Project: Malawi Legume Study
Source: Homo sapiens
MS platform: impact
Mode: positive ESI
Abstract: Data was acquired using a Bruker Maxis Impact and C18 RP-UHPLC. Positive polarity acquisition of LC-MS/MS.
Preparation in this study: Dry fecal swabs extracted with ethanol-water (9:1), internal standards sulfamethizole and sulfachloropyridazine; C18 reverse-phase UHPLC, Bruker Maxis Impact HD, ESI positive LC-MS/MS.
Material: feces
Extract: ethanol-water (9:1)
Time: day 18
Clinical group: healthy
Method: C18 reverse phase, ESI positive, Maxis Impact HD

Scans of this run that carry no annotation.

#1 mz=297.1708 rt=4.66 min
{"mass_to_charge": [124.0739,125.0830,126.0915,131.0725,154.0764,164.0707,166.0861,180.1010,235.1298,271.1455], "abundance": [19,40,38,63,69,16,100,79,28,17]}

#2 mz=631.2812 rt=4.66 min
{"mass_to_charge": [133.0850,222.0448,329.1151,347.1266,348.1350,359.1296,365.1371,452.1891,508.2143,631.2802], "abundance": [10,15,16,49,13,17,37,10,14,100]}

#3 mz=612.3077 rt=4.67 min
{"mass_to_charge": [180.1016,202.0836,303.1705,304.1728,313.1520,314.1564,325.1516,347.1283,365.1386,468.2517], "abundance": [65,53,60,13,100,12,47,19,19,11]}

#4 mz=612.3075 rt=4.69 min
{"mass_to_charge": [180.1022,202.0834,303.1696,313.1521,314.1540,325.1516,347.1263,365.1369,490.2326,593.3303], "abundance": [43,42,66,100,12,48,16,15,11,16]}

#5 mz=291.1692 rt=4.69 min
{"mass_to_charge": [86.0299,106.0928,121.0586,166.0858,177.0539,205.1731,242.2499,243.2499,287.1991,291.1700], "abundance": [5,6,5,100,6,6,34,5,5,6]}

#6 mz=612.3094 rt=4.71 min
{"mass_to_charge": [180.1014,190.0830,202.0846,303.1686,313.1527,314.1553,325.1537,347.1273,365.1410,468.2492], "abundance": [49,10,65,50,100,13,41,19,12,9]}

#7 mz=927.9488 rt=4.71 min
{"mass_to_charge": [313.1508,347.1319,365.1404,452.1877,506.1952,615.3170,616.3181,631.2795,632.2765,637.3210], "abundance": [32,24,17,19,21,52,29,100,23,18]}

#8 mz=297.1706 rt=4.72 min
{"mass_to_charge": [124.0773,125.0840,126.0910,131.0746,140.0786,154.0768,164.0708,166.0873,180.1019,235.1273], "abundance": [29,20,56,24,23,71,21,100,87,33]}

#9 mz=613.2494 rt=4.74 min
{"mass_to_charge": [133.0878,180.1015,202.0815,301.1638,303.1680,313.1507,325.1541,347.1255,490.2263,511.2069], "abundance": [23,19,40,12,21,100,45,15,14,12]}

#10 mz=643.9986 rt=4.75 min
{"mass_to_charge": [89.0595,102.0688,124.0796,133.0867,177.1095,233.0831,301.1528,370.1394,642.2335,642.3010], "abundance": [61,39,37,100,70,34,34,27,28,26]}

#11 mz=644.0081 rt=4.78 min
{"mass_to_charge": [87.0451,89.0604,133.0870,146.0944,357.8882,392.2135,479.2335,534.7478,641.9854,644.0087], "abundance": [16,11,28,14,7,7,7,7,7,100]}

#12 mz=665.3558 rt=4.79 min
{"mass_to_charge": [124.0783,133.0891,177.1104,180.1006,252.1262,291.1716,303.1772,375.1924,622.0311,665.3563], "abundance": [30,34,31,100,48,34,28,43,35,30]}
